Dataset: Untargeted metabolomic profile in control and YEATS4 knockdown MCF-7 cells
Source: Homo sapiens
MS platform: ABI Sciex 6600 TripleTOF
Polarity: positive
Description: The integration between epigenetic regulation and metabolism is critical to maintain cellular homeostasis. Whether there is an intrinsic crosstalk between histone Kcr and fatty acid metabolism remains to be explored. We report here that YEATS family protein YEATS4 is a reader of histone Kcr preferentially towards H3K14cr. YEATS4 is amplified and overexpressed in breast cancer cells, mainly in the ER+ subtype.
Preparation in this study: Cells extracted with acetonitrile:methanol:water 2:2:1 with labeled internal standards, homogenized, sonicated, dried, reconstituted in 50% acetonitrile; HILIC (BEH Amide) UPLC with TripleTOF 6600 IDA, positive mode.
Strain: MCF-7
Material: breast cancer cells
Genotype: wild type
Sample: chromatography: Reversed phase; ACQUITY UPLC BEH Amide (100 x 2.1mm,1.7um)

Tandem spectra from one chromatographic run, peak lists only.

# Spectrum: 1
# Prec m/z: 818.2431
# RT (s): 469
- 818.2376 = 100
- 689.2180 = 4
- 651.1479 = 9
- 650.0726 = 2
- 636.3043 = 2
- 635.1740 = 6
- 622.2837 = 2
- 621.3585 = 2
- 620.6651 = 2
- 616.0800 = 2
- 611.1262 = 2
- 597.6484 = 2
- 592.7283 = 2
- 563.0480 = 2
- 536.0253 = 2
- 522.0804 = 2
- 514.5488 = 2
- 505.1338 = 2
- 407.4223 = 2
- 391.1828 = 2
- 369.3323 = 2
- 355.1088 = 2
- 313.3300 = 2
- 304.0388 = 2
- 291.8281 = 2
- 268.2702 = 2
- 232.7925 = 2
- 206.0623 = 34
- 200.2315 = 2
- 184.0830 = 22
- 166.9350 = 2
- 166.0791 = 2
- 146.9977 = 2
- 106.1179 = 2
- 104.1136 = 4
- 79.8941 = 2

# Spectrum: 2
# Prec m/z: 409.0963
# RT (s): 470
- 360.8867 = 20
- 350.0367 = 40
- 345.3408 = 20
- 330.0886 = 20
- 286.2323 = 17
- 283.7625 = 17
- 282.2990 = 17
- 281.3082 = 17
- 280.8134 = 17
- 264.1016 = 20
- 258.2713 = 17
- 257.0374 = 17
- 255.9008 = 17
- 255.7480 = 17
- 253.1341 = 17
- 249.8290 = 17
- 247.7674 = 17
- 246.8635 = 17
- 231.0523 = 100
- 226.9626 = 20
- 226.2814 = 20
- 226.0848 = 40
- 225.8926 = 40
- 224.9578 = 20
- 224.2565 = 20
- 224.0524 = 20
- 223.8715 = 20
- 223.2285 = 20
- 223.1130 = 20
- 209.0688 = 20
- 196.9339 = 20
- 185.0394 = 20
- 184.0810 = 40
- 180.0854 = 20
- 86.0987 = 20
- 48.0395 = 20

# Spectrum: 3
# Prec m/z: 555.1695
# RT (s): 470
- 538.1647 = 50
- 537.1610 = 50
- 480.1591 = 25
- 471.7521 = 25
- 432.5218 = 25
- 426.1272 = 100
- 419.0319 = 21
- 418.3216 = 21
- 417.9595 = 25
- 416.0511 = 21
- 411.4458 = 21
- 410.0417 = 21
- 409.4442 = 21
- 409.1343 = 25
- 363.0872 = 25
- 360.9588 = 25
- 351.0971 = 25
- 349.2641 = 21
- 347.3468 = 21
- 346.2999 = 21
- 344.2891 = 21
- 342.7965 = 21
- 341.1800 = 25
- 312.9717 = 25
- 297.0827 = 75
- 261.1635 = 25
- 233.0476 = 25
- 231.0502 = 75
- 211.0262 = 25
- 199.0736 = 50
- 186.0233 = 25
- 184.0753 = 25
- 177.0449 = 25
- 170.8250 = 25
- 86.0974 = 25
- 66.9839 = 25

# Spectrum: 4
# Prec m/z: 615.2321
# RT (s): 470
- 613.1842 = 30
- 597.1739 = 16
- 595.1699 = 9
- 540.1520 = 22
- 538.1484 = 15
- 486.1333 = 52
- 485.1392 = 5
- 484.1368 = 43
- 468.1206 = 4
- 466.1281 = 3
- 423.1039 = 2
- 411.1010 = 15
- 410.1042 = 2
- 409.1059 = 11
- 357.0869 = 100
- 356.0891 = 12
- 355.0900 = 81
- 288.0780 = 3
- 237.0270 = 4
- 235.0277 = 4
- 233.0497 = 6
- 232.0553 = 2
- 231.0502 = 17
- 213.0214 = 3
- 211.0262 = 2
- 209.0140 = 2
- 199.0796 = 4
- 179.0327 = 3
- 177.0375 = 5
- 130.0561 = 2

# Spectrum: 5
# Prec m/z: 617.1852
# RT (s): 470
- 617.1893 = 33
- 615.1903 = 56
- 599.1778 = 14
- 597.1774 = 30
- 542.1462 = 24
- 540.1487 = 39
- 488.1309 = 44
- 487.1378 = 9
- 486.1395 = 79
- 485.1547 = 6
- 468.1237 = 11
- 423.1068 = 6
- 413.0809 = 17
- 411.0896 = 18
- 359.0948 = 42
- 358.0835 = 19
- 357.0869 = 100
- 356.0997 = 13
- 355.0900 = 18
- 267.0422 = 4
- 257.0892 = 4
- 256.0919 = 4
- 239.0348 = 4
- 237.0313 = 9
- 235.0363 = 4
- 233.0476 = 13
- 232.0553 = 4
- 231.0587 = 11
- 213.0275 = 9
- 211.0139 = 6
- 199.0855 = 6
- 184.0810 = 4
- 181.0712 = 4
- 179.0402 = 4
- 177.0412 = 4
- 76.0229 = 4

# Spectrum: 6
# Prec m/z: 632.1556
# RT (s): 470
- 617.1788 = 40
- 613.1737 = 100
- 599.1881 = 40
- 542.1528 = 80
- 488.1464 = 40
- 487.1192 = 20
- 486.1333 = 20
- 485.4643 = 20
- 485.0804 = 20
- 484.1337 = 80
- 413.0894 = 20
- 411.0810 = 20
- 409.1031 = 20
- 386.7920 = 20
- 385.1630 = 20
- 378.0116 = 20
- 369.9318 = 20
- 359.0788 = 60
- 358.0862 = 20
- 357.0710 = 20
- 356.0970 = 20
- 355.0847 = 80
- 344.0075 = 20
- 323.6830 = 20
- 316.3146 = 20
- 310.0770 = 20
- 308.1201 = 20
- 303.6785 = 20
- 285.1586 = 20
- 233.0647 = 20
- 206.0379 = 20
- 184.0695 = 20
- 179.0477 = 20
- 171.2109 = 20
- 156.1108 = 20
- 85.0094 = 20

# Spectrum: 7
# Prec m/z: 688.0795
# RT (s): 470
- 683.8377 = 9
- 651.1547 = 9
- 643.5777 = 9
- 640.5579 = 9
- 632.0251 = 9
- 630.3162 = 9
- 613.2016 = 18
- 610.1949 = 9
- 570.1562 = 9
- 555.3375 = 9
- 489.5695 = 8
- 488.9478 = 8
- 485.4271 = 8
- 485.1330 = 8
- 430.1022 = 9
- 415.3662 = 9
- 396.0619 = 9
- 375.1753 = 9
- 372.8922 = 9
- 355.0927 = 9
- 311.8290 = 9
- 291.6863 = 9
- 284.0633 = 100
- 266.0510 = 36
- 248.0462 = 18
- 206.0298 = 18
- 204.0998 = 18
- 186.0885 = 9
- 184.0791 = 9
- 168.0754 = 45
- 167.0838 = 9
- 150.0565 = 18
- 147.9226 = 9
- 126.0612 = 18
- 70.0678 = 18
- 55.9430 = 9

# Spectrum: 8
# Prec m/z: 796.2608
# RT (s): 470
- 796.2643 = 3
- 184.0791 = 100

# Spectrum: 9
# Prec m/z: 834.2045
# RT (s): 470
- 834.2014 = 100
- 816.2082 = 4
- 796.2682 = 4
- 665.1398 = 7
- 644.0876 = 4
- 577.6472 = 2
- 576.1349 = 2
- 542.3950 = 4
- 472.2254 = 2
- 451.0566 = 2
- 445.2196 = 2
- 445.0862 = 2
- 440.1898 = 2
- 374.6582 = 4
- 302.1595 = 4
- 288.9039 = 2
- 288.3261 = 2
- 286.1515 = 2
- 280.2626 = 2
- 278.8433 = 2
- 278.7330 = 2
- 277.3247 = 2
- 266.1588 = 2
- 265.7715 = 2
- 264.7872 = 2
- 262.1843 = 2
- 244.9792 = 2
- 222.0374 = 23
- 213.1342 = 2
- 208.0500 = 2
- 206.0863 = 2
- 201.9692 = 2
- 184.0829 = 70
- 175.9695 = 4
- 133.0623 = 4
- 104.1078 = 11

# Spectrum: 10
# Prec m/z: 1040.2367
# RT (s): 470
- 1040.2274 = 25
- 930.9094 = 4
- 834.2217 = 4
- 754.3850 = 4
- 637.1620 = 6
- 636.1727 = 8
- 615.1833 = 4
- 614.1833 = 4
- 613.1842 = 100
- 598.6826 = 4
- 595.1768 = 2
- 590.2977 = 2
- 589.3011 = 2
- 588.0531 = 2
- 582.5315 = 2
- 578.8300 = 2
- 568.6539 = 2
- 564.7997 = 2
- 544.3409 = 2
- 541.3024 = 2
- 529.2137 = 2
- 506.7361 = 2
- 499.5393 = 2
- 484.1491 = 6
- 463.3589 = 2
- 341.1410 = 4
- 302.1425 = 2
- 300.1426 = 2
- 284.0135 = 2
- 280.8252 = 2
- 275.2457 = 2
- 264.9610 = 2
- 241.9312 = 2
- 213.1178 = 2
- 184.0791 = 4
- 159.0960 = 4

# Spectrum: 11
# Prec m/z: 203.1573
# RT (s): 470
- 158.1331 = 10
- 116.0740 = 13
- 88.0883 = 13
- 72.0831 = 8
- 71.0630 = 18
- 70.0678 = 100
- 46.0663 = 10

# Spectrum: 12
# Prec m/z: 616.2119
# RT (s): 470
- 598.1669 = 30
- 553.1440 = 11
- 541.1487 = 38
- 540.1520 = 9
- 487.1347 = 79
- 486.1302 = 25
- 469.1307 = 10
- 423.1125 = 5
- 412.1017 = 33
- 411.0924 = 14
- 410.0359 = 5
- 358.0888 = 100
- 357.0816 = 65
- 356.0918 = 16
- 355.0953 = 15
- 325.0701 = 5
- 288.0732 = 5
- 275.1128 = 5
- 268.0376 = 7
- 238.0277 = 7
- 237.0249 = 9
- 235.0342 = 5
- 234.0527 = 11
- 233.0476 = 9
- 232.0553 = 9
- 231.0545 = 9
- 213.0255 = 7
- 212.0093 = 5
- 210.9996 = 5
- 209.0119 = 5
- 200.0782 = 5
- 199.0756 = 5
- 180.0382 = 5
- 177.0412 = 12
- 136.0636 = 5
- 130.0513 = 9

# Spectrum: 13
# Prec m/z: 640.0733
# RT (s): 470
- 623.1670 = 60
- 616.1981 = 100
- 613.2120 = 40
- 598.1737 = 80
- 541.1650 = 60
- 524.0954 = 40
- 508.0245 = 40
- 487.1595 = 60
- 486.1178 = 60
- 448.4518 = 20
- 445.1158 = 20
- 441.6712 = 20
- 428.0586 = 60
- 412.1046 = 20
- 411.1067 = 40
- 387.4778 = 20
- 358.0862 = 100
- 357.0869 = 100
- 356.0918 = 20
- 355.0900 = 40
- 348.3795 = 20
- 344.0336 = 20
- 325.1208 = 20
- 307.0898 = 20
- 290.0756 = 40
- 276.9363 = 20
- 232.0467 = 40
- 231.0566 = 20
- 213.0255 = 20
- 206.0621 = 40
- 184.0791 = 20
- 181.0693 = 20
- 169.1100 = 20
- 163.0664 = 20
- 136.0652 = 60
- 87.9117 = 40

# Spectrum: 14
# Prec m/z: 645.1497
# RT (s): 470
- 627.1412 = 25
- 619.3348 = 25
- 570.1462 = 25
- 545.2561 = 62
- 520.2609 = 37
- 516.1116 = 100
- 498.0986 = 37
- 487.7459 = 73
- 478.7220 = 12
- 471.1845 = 25
- 457.4636 = 12
- 442.2976 = 12
- 441.0807 = 25
- 413.2094 = 12
- 407.2150 = 12
- 391.2242 = 12
- 387.0574 = 67
- 356.1554 = 12
- 355.7975 = 12
- 343.2598 = 12
- 342.1385 = 25
- 339.0650 = 12
- 316.1622 = 62
- 310.9982 = 12
- 297.0318 = 25
- 282.9771 = 12
- 257.0825 = 12
- 231.0566 = 12
- 209.0282 = 12
- 201.1352 = 49
- 184.0772 = 12
- 179.0533 = 25
- 173.1324 = 76
- 172.8773 = 12
- 118.9043 = 12
- 87.8945 = 12

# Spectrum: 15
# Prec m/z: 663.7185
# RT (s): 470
- 663.7125 = 15
- 607.4243 = 6
- 595.2042 = 6
- 592.6663 = 12
- 592.3379 = 39
- 542.0939 = 32
- 524.0761 = 73
- 516.1021 = 6
- 487.7491 = 6
- 478.9926 = 3
- 444.1112 = 9
- 428.0557 = 100
- 371.0111 = 3
- 362.9775 = 3
- 360.2222 = 3
- 356.1554 = 3
- 355.0556 = 3
- 348.0806 = 9
- 325.9905 = 3
- 310.1537 = 6
- 308.0633 = 3
- 299.8384 = 3
- 297.9990 = 3
- 271.9702 = 3
- 271.3101 = 3
- 264.9290 = 3
- 249.1741 = 3
- 232.0960 = 26
- 215.1455 = 9
- 212.1669 = 3
- 211.7495 = 3
- 188.1532 = 3
- 187.1483 = 20
- 176.0459 = 3
- 170.9848 = 3
- 136.0652 = 43

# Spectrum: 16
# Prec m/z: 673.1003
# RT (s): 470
- 673.1048 = 100
- 664.3934 = 10
- 664.0710 = 10
- 663.7234 = 20
- 655.1127 = 10
- 620.9903 = 10
- 598.0706 = 10
- 592.6834 = 10
- 592.3413 = 25
- 552.9721 = 10
- 544.0623 = 15
- 542.0710 = 10
- 524.0793 = 20
- 521.3707 = 10
- 518.1922 = 10
- 441.0187 = 10
- 428.0528 = 15
- 399.9956 = 20
- 366.0228 = 5
- 363.4060 = 5
- 358.0170 = 5
- 352.3834 = 5
- 344.9021 = 5
- 276.1347 = 5
- 263.7112 = 5
- 260.0813 = 5
- 244.2121 = 5
- 244.0584 = 5
- 237.0227 = 5
- 231.0480 = 5
- 206.0964 = 5
- 201.0296 = 5
- 198.8932 = 5
- 197.0976 = 5
- 195.2199 = 5
- 187.1502 = 5

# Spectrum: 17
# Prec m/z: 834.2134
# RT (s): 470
- 834.2176 = 100
- 816.1921 = 4
- 725.7543 = 2
- 673.0938 = 6
- 665.1652 = 4
- 594.2206 = 2
- 591.7942 = 2
- 589.7788 = 2
- 583.9502 = 2
- 579.0836 = 2
- 562.3342 = 2
- 559.9838 = 2
- 557.2468 = 2
- 554.5728 = 2
- 553.2762 = 2
- 551.2054 = 2
- 462.8236 = 2
- 454.3249 = 2
- 437.8105 = 2
- 414.6934 = 2
- 414.1012 = 2
- 357.0604 = 4
- 355.0794 = 4
- 244.1243 = 2
- 243.2007 = 2
- 238.7698 = 2
- 222.0374 = 35
- 208.0946 = 2
- 204.0697 = 2
- 202.1849 = 2
- 189.9832 = 2
- 184.0867 = 4
- 180.9010 = 2
- 178.8616 = 2
- 104.1136 = 4
- 70.0725 = 4

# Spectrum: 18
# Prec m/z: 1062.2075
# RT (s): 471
- 1062.2170 = 100
- 1058.8303 = 11
- 1053.6099 = 11
- 1053.4229 = 11
- 1037.3466 = 11
- 1027.7548 = 11
- 933.1490 = 11
- 899.0068 = 6
- 889.5466 = 6
- 834.9606 = 11
- 834.2379 = 17
- 794.9283 = 6
- 735.4714 = 11
- 727.8912 = 6
- 727.6486 = 6
- 724.8309 = 6
- 722.3773 = 6
- 701.3536 = 6
- 666.7573 = 11
- 653.4878 = 6
- 635.1735 = 75
- 613.1912 = 17
- 604.2419 = 6
- 587.5693 = 6
- 584.0725 = 6
- 578.6035 = 6
- 577.3737 = 6
- 576.0372 = 6
- 489.6628 = 11
- 481.0618 = 6
- 464.7455 = 6
- 391.9640 = 6
- 343.2155 = 11
- 243.0977 = 6
- 205.0748 = 6
- 70.0666 = 11

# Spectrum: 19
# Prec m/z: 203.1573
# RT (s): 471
- 158.1385 = 7
- 116.0771 = 10
- 88.0910 = 16
- 72.0819 = 6
- 71.0630 = 30
- 70.0678 = 100
- 46.0682 = 9

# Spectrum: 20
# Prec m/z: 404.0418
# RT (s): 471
- 389.8913 = 2
- 342.9633 = 2
- 305.0910 = 2
- 286.9463 = 2
- 286.7892 = 2
- 184.0868 = 2
- 158.1297 = 9
- 129.1043 = 2
- 116.0756 = 4
- 112.0532 = 100
- 101.0294 = 2
- 97.0311 = 7
- 95.0287 = 2
- 88.0857 = 2
- 83.0872 = 2
- 71.0630 = 4
- 70.0666 = 19
- 68.0347 = 2
- 58.0533 = 2

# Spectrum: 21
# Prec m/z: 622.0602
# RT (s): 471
- 616.5928 = 20
- 604.0696 = 20
- 569.1972 = 20
- 554.9902 = 20
- 554.2587 = 20
- 532.8315 = 20
- 508.0184 = 100
- 504.7516 = 20
- 492.8372 = 20
- 486.7845 = 20
- 455.1583 = 20
- 447.7261 = 20
- 445.0686 = 20
- 438.2755 = 20
- 429.2460 = 20
- 426.9605 = 20
- 413.0040 = 20
- 410.0390 = 40
- 385.7703 = 20
- 381.0097 = 20
- 377.2908 = 20
- 316.3373 = 20
- 310.1811 = 20
- 302.0596 = 20
- 244.0959 = 40
- 243.8566 = 20
- 243.0211 = 20
- 232.0961 = 20
- 199.1154 = 40
- 184.0735 = 20
- 169.0863 = 20
- 136.0653 = 40
- 126.0329 = 20
- 112.0502 = 40
- 111.8658 = 20
- 70.0690 = 20

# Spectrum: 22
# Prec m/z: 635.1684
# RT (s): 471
- 635.1667 = 100
- 618.1327 = 2
- 617.1478 = 4
- 573.1437 = 1
- 560.1304 = 1
- 542.1270 = 1
- 506.1196 = 25
- 489.0880 = 1
- 488.1094 = 2
- 449.0981 = 1
- 377.0670 = 5
- 362.0626 = 4
- 310.0524 = 1
- 296.0930 = 3
- 279.0618 = 1
- 278.0860 = 3
- 233.0155 = 1

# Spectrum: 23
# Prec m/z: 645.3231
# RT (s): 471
- 635.1738 = 100
- 627.1380 = 10
- 619.3422 = 5
- 617.1652 = 8
- 545.7619 = 5
- 545.2827 = 5
- 520.2612 = 5
- 516.1056 = 10
- 506.1165 = 29
- 488.2492 = 3
- 488.0939 = 3
- 487.7400 = 8
- 481.8268 = 3
- 387.0632 = 8
- 377.0752 = 5
- 362.0626 = 5
- 356.1530 = 3
- 354.0264 = 3
- 330.0377 = 3
- 328.8643 = 3
- 322.7130 = 3
- 316.1599 = 5
- 290.7583 = 3
- 288.0734 = 5
- 278.0368 = 3
- 251.1125 = 3
- 250.7875 = 3
- 223.1090 = 5
- 213.0728 = 3
- 201.1353 = 8
- 190.8346 = 3
- 184.0773 = 5
- 179.0591 = 3
- 173.1362 = 13
- 86.0962 = 5
- 70.0655 = 13

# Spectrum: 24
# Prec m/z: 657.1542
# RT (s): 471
- 641.3375 = 100
- 618.9296 = 100
- 608.1419 = 50
- 604.4185 = 50
- 583.3292 = 50
- 545.2498 = 50
- 536.9399 = 50
- 528.6161 = 50
- 528.0992 = 100
- 516.1375 = 100
- 494.8235 = 50
- 487.7276 = 50
- 432.0312 = 50
- 411.9565 = 50
- 409.2341 = 50
- 407.7769 = 100
- 403.3843 = 50
- 384.0470 = 50
- 372.7133 = 50
- 325.2249 = 50
- 318.0769 = 50
- 279.7454 = 50
- 253.2103 = 50
- 244.1310 = 50
- 216.2230 = 50
- 209.8357 = 50
- 184.0830 = 100
- 173.1325 = 50
- 147.9876 = 50
- 136.1440 = 50
- 132.0237 = 50
- 130.0305 = 50
- 110.0774 = 50
- 65.0496 = 50
- 63.0376 = 50
- 46.9904 = 50

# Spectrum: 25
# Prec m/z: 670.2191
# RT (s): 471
- 670.2242 = 100
- 657.1398 = 60
- 652.2098 = 40
- 652.0806 = 40
- 635.1526 = 40
- 595.0640 = 40
- 541.1817 = 60
- 466.1344 = 20
- 443.0341 = 20
- 438.0343 = 40
- 437.0172 = 20
- 428.0327 = 20
- 424.2265 = 20
- 406.8041 = 20
- 397.0108 = 80
- 396.0146 = 20
- 393.9645 = 20
- 389.4641 = 20
- 387.1627 = 20
- 369.1297 = 20
- 365.0316 = 40
- 363.1116 = 20
- 298.1205 = 20
- 289.0785 = 20
- 267.9480 = 40
- 266.9413 = 40
- 266.0512 = 20
- 260.9911 = 20
- 246.9100 = 20
- 242.0647 = 20
- 229.0998 = 20
- 227.0686 = 20
- 199.0658 = 20
- 195.9256 = 20
- 195.2043 = 20
- 168.0773 = 20

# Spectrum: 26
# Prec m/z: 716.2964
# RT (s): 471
- 670.1259 = 8
- 595.1600 = 3
- 569.2878 = 3
- 555.0928 = 3
- 554.2521 = 3
- 548.1613 = 3
- 541.1588 = 3
- 541.0542 = 3
- 533.9285 = 3
- 470.7151 = 3
- 437.0554 = 3
- 422.7457 = 3
- 413.2839 = 3
- 406.7701 = 3
- 376.1479 = 3
- 371.1765 = 3
- 326.1506 = 3
- 324.0474 = 3
- 317.0426 = 3
- 293.0826 = 3
- 273.0515 = 3
- 269.9878 = 3
- 244.1398 = 3
- 233.0220 = 3
- 200.8026 = 3
- 184.0773 = 3
- 180.0930 = 100
- 164.0352 = 3
- 151.0620 = 3
- 149.0461 = 3
- 130.8861 = 3
- 89.1136 = 3
- 86.0949 = 3
- 70.0666 = 5
- 60.9201 = 3
- 41.0136 = 5

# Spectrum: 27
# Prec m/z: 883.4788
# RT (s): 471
- 883.4714 = 100
- 697.3031 = 12
- 677.7181 = 12
- 674.2834 = 12
- 655.1706 = 12
- 627.2366 = 12
- 626.2936 = 12
- 624.3046 = 12
- 613.3098 = 12
- 613.1915 = 12
- 600.3655 = 12
- 571.7550 = 12
- 505.9521 = 12
- 489.7160 = 12
- 470.2487 = 12
- 456.0912 = 12
- 450.2752 = 12
- 415.9309 = 12
- 398.7938 = 12
- 383.8487 = 12
- 380.1324 = 12
- 358.2087 = 12
- 356.1927 = 12
- 347.9392 = 12
- 316.7674 = 12
- 309.1548 = 12
- 300.1696 = 12
- 291.6937 = 12
- 280.1216 = 12
- 258.1405 = 12
- 226.1378 = 12
- 205.2178 = 12
- 202.9972 = 12
- 199.9670 = 12
- 198.1666 = 12
- 180.0987 = 36

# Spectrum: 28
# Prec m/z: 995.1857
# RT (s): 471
- 883.8014 = 100
- 883.4797 = 100
- 842.4907 = 50
- 792.4028 = 25
- 777.2569 = 25
- 773.5626 = 25
- 771.6368 = 25
- 724.8237 = 25
- 681.4623 = 25
- 677.6596 = 25
- 647.9279 = 25
- 644.2485 = 25
- 634.8870 = 25
- 626.2374 = 25
- 535.9536 = 25
- 504.4359 = 25
- 481.1391 = 25
- 480.2332 = 25
- 444.2033 = 25
- 442.6792 = 25
- 426.1536 = 25
- 409.7516 = 25
- 382.2259 = 25
- 366.0902 = 25
- 358.1821 = 25
- 335.0968 = 25
- 332.1807 = 25
- 258.1450 = 25
- 257.1479 = 50
- 240.9290 = 25
- 229.7832 = 25
- 213.2698 = 25
- 202.2210 = 25
- 191.2367 = 25
- 184.0830 = 50
- 172.8127 = 25

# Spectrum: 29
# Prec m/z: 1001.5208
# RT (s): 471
- 995.8383 = 67
- 995.5900 = 67
- 995.0358 = 100
- 937.7488 = 67
- 857.4578 = 33
- 853.4379 = 33
- 845.4302 = 33
- 842.5070 = 33
- 831.6588 = 33
- 827.4249 = 33
- 806.1619 = 33
- 659.3031 = 33
- 640.8784 = 33
- 630.8141 = 33
- 624.3326 = 33
- 613.1741 = 67
- 604.9680 = 33
- 588.4659 = 33
- 544.6199 = 33
- 535.0007 = 33
- 532.3677 = 33
- 416.9921 = 33
- 389.1452 = 67
- 388.2807 = 33
- 374.7972 = 33
- 367.1531 = 67
- 340.1763 = 33
- 327.8482 = 33
- 322.3496 = 33
- 241.3022 = 33
- 227.9887 = 33
- 225.9666 = 33
- 170.0563 = 33
- 165.7967 = 33
- 165.1169 = 33
- 158.0237 = 33

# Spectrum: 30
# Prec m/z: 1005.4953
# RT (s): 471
- 1005.4898 = 100
- 1001.7544 = 18
- 844.3682 = 9
- 839.4300 = 9
- 830.7390 = 9
- 819.1624 = 9
- 784.8057 = 9
- 778.5347 = 9
- 756.6723 = 18
- 752.2832 = 9
- 735.4299 = 9
- 730.7762 = 9
- 723.2430 = 9
- 655.3685 = 9
- 639.5308 = 9
- 613.0697 = 18
- 530.5016 = 9
- 524.3113 = 9
- 487.9232 = 9
- 468.4980 = 9
- 464.7518 = 9
- 439.1763 = 9
- 408.6799 = 9
- 394.1151 = 18
- 367.1370 = 9
- 342.9815 = 9
- 339.8264 = 18
- 316.8249 = 9
- 288.0352 = 9
- 284.1274 = 9
- 278.0813 = 9
- 267.9434 = 9
- 262.8220 = 9
- 190.2003 = 9
- 184.0811 = 9
- 182.0674 = 9

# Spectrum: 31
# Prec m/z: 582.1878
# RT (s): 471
- 582.1791 = 100
- 453.1516 = 26
- 436.1216 = 13
- 435.1096 = 13
- 433.4257 = 13
- 428.0443 = 26
- 410.0419 = 39
- 399.1700 = 26
- 392.0338 = 13
- 365.1551 = 13
- 355.0902 = 52
- 348.0677 = 13
- 340.0700 = 26
- 330.0607 = 26
- 323.1095 = 26
- 320.7594 = 13
- 308.1030 = 13
- 302.1402 = 13
- 298.0987 = 13
- 296.0083 = 13
- 260.2130 = 13
- 259.0399 = 13
- 258.0638 = 13
- 250.1002 = 26
- 244.0212 = 26
- 231.0525 = 13
- 211.0222 = 13
- 209.0710 = 13
- 204.9380 = 13
- 199.1530 = 13
- 184.0849 = 26
- 177.0432 = 13
- 136.0670 = 65
- 105.0003 = 13
- 75.0166 = 13
- 70.0631 = 13

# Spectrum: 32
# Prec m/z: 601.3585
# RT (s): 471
- 601.3577 = 100
- 582.1826 = 4
- 504.3001 = 17
- 472.1096 = 4
- 407.2464 = 91
- 310.1984 = 11
- 266.0466 = 4
- 213.1302 = 24
- 195.1277 = 4
- 167.1275 = 4
- 126.0582 = 7
- 70.0655 = 4

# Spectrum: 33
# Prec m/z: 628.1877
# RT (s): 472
- 601.3577 = 48
- 529.9871 = 17
- 504.2970 = 25
- 482.1168 = 17
- 450.7107 = 8
- 426.1129 = 8
- 424.4436 = 8
- 415.0830 = 8
- 410.0874 = 8
- 407.2492 = 100
- 405.7079 = 8
- 391.2606 = 8
- 374.1989 = 8
- 374.0358 = 8
- 369.0568 = 8
- 363.0982 = 8
- 310.1935 = 17
- 306.0860 = 17
- 300.1866 = 8
- 296.3542 = 8
- 291.7633 = 8
- 281.3177 = 8
- 271.1158 = 8
- 243.1570 = 17
- 230.7471 = 8
- 220.9688 = 8
- 213.1302 = 17
- 209.1015 = 17
- 206.9266 = 8
- 199.0658 = 8
- 195.1120 = 8
- 185.0911 = 8
- 183.8981 = 8
- 181.1015 = 17
- 177.0394 = 8
- 126.0613 = 17

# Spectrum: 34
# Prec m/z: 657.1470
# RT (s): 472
- 628.3599 = 100
- 628.2401 = 50
- 617.9161 = 50
- 614.2917 = 50
- 613.1915 = 50
- 611.3867 = 50
- 594.1147 = 50
- 586.4664 = 50
- 538.1357 = 100
- 528.1089 = 100
- 505.8130 = 50
- 497.7414 = 50
- 484.1185 = 50
- 469.8130 = 50
- 456.7638 = 50
- 440.9599 = 50
- 418.8941 = 50
- 413.2982 = 50
- 400.4316 = 50
- 399.0071 = 50
- 384.0470 = 50
- 334.6750 = 50
- 332.0219 = 50
- 306.0663 = 50
- 301.9790 = 50
- 245.1113 = 50
- 244.0563 = 50
- 236.0502 = 50
- 231.0567 = 50
- 216.7545 = 50
- 199.9313 = 50
- 152.0291 = 50
- 137.8712 = 50
- 133.9214 = 50
- 57.9634 = 50
- 56.0734 = 50

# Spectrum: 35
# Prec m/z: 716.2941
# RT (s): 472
- 716.3017 = 7
- 698.1866 = 5
- 671.3926 = 2
- 657.1398 = 2
- 644.6481 = 2
- 618.1432 = 2
- 573.8875 = 2
- 534.2696 = 2
- 528.0896 = 2
- 520.2965 = 2
- 519.8030 = 2
- 499.7155 = 2
- 491.4903 = 2
- 476.2686 = 2
- 446.3355 = 2
- 437.5374 = 2
- 408.1658 = 2
- 386.1458 = 2
- 376.1152 = 2
- 329.9509 = 2
- 311.2810 = 2
- 308.1054 = 2
- 306.8240 = 2
- 241.1821 = 2
- 233.7476 = 2
- 184.0792 = 5
- 181.1753 = 2
- 180.0930 = 100
- 175.0926 = 2
- 148.0611 = 2
- 139.0636 = 2
- 138.0826 = 5
- 126.9037 = 2
- 117.0816 = 2
- 70.0678 = 2
- 52.9362 = 2

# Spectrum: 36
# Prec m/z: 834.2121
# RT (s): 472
- 816.2287 = 25
- 812.2186 = 25
- 716.3770 = 25
- 716.1362 = 25
- 640.3413 = 13
- 627.3351 = 13
- 609.2237 = 13
- 554.2422 = 13
- 548.4443 = 13
- 542.2709 = 13
- 521.3068 = 13
- 462.6909 = 25
- 436.4122 = 13
- 431.1057 = 13
- 429.0568 = 13
- 427.9891 = 13
- 425.6721 = 13
- 400.9887 = 13
- 367.1505 = 13
- 360.1611 = 13
- 357.0580 = 13
- 356.0310 = 13
- 355.0664 = 13
- 348.9439 = 13
- 334.1636 = 13
- 291.0987 = 13
- 283.7651 = 13
- 283.2350 = 13
- 223.0166 = 13
- 222.0355 = 100
- 217.1892 = 13
- 184.0868 = 25
- 180.0930 = 50
- 178.0019 = 13
- 155.1326 = 13
- 153.1888 = 13

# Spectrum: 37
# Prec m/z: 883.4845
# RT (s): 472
- 883.4714 = 75
- 834.4373 = 50
- 834.2141 = 100
- 769.3820 = 50
- 766.2705 = 25
- 752.3719 = 25
- 746.4355 = 25
- 736.6614 = 25
- 735.7234 = 25
- 724.6875 = 50
- 651.0833 = 25
- 637.0702 = 25
- 634.3948 = 25
- 613.1810 = 50
- 612.2453 = 25
- 595.1600 = 25
- 582.4504 = 25
- 577.1039 = 25
- 570.7809 = 25
- 474.7791 = 25
- 473.4603 = 25
- 446.5374 = 25
- 423.4366 = 25
- 422.8526 = 25
- 414.7852 = 25
- 398.2159 = 25
- 387.1627 = 25
- 382.3194 = 25
- 303.3433 = 25
- 297.9216 = 25
- 244.2013 = 25
- 226.8971 = 25
- 222.0292 = 25
- 204.0899 = 25
- 184.0811 = 25
- 173.9267 = 25

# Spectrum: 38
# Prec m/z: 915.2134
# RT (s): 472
- 883.5006 = 6
- 876.5633 = 2
- 865.2451 = 2
- 834.1937 = 2
- 712.1252 = 63
- 664.2923 = 2
- 647.3127 = 2
- 644.3734 = 2
- 637.0950 = 2
- 632.1633 = 2
- 613.1949 = 4
- 608.0795 = 2
- 583.0747 = 8
- 540.2993 = 2
- 514.4403 = 2
- 511.1846 = 2
- 510.8892 = 2
- 500.8125 = 2
- 500.2277 = 2
- 498.2589 = 2
- 491.2847 = 2
- 420.1289 = 2
- 405.0146 = 2
- 400.4091 = 2
- 398.3308 = 2
- 392.9553 = 2
- 378.2086 = 2
- 308.0981 = 100
- 268.9105 = 2
- 268.1850 = 2
- 243.7754 = 2
- 219.8254 = 2
- 200.9360 = 2
- 191.9721 = 2
- 184.0906 = 2
- 179.0553 = 4

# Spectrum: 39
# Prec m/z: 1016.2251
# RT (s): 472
- 1016.2269 = 50
- 915.6310 = 50
- 915.4609 = 75
- 786.3971 = 25
- 769.4327 = 25
- 768.1584 = 25
- 755.4048 = 25
- 751.3776 = 25
- 717.3251 = 25
- 712.1440 = 100
- 709.2666 = 25
- 707.1161 = 25
- 669.6422 = 25
- 654.0452 = 25
- 651.7289 = 25
- 613.1810 = 75
- 538.7096 = 25
- 530.1165 = 25
- 509.3909 = 25
- 482.2680 = 25
- 457.1243 = 25
- 437.3728 = 25
- 400.7467 = 25
- 326.2978 = 25
- 311.8466 = 25
- 310.8968 = 25
- 308.1005 = 100
- 303.2747 = 25
- 284.0232 = 25
- 281.2612 = 25
- 278.2969 = 25
- 235.1851 = 50
- 222.8949 = 25
- 204.1361 = 25
- 185.9736 = 25
- 184.0792 = 25

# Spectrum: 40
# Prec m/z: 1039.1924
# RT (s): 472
- 1016.1597 = 28
- 923.3486 = 28
- 902.7066 = 14
- 901.7610 = 14
- 899.2307 = 14
- 897.4658 = 14
- 895.7698 = 28
- 781.4156 = 28
- 729.8419 = 14
- 725.7018 = 14
- 724.4529 = 14
- 723.1674 = 14
- 716.1099 = 14
- 708.1704 = 14
- 652.4288 = 28
- 636.1766 = 28
- 635.1597 = 100
- 613.1810 = 42
- 547.2403 = 28
- 534.2891 = 14
- 533.2306 = 14
- 526.7469 = 14
- 526.4825 = 14
- 384.2095 = 28
- 383.2872 = 28
- 324.7688 = 28
- 319.8765 = 14
- 318.1521 = 14
- 317.9666 = 14
- 313.9995 = 14
- 307.8933 = 14
- 281.0373 = 14
- 280.1122 = 14
- 219.1779 = 14
- 202.9952 = 28
- 184.0773 = 28
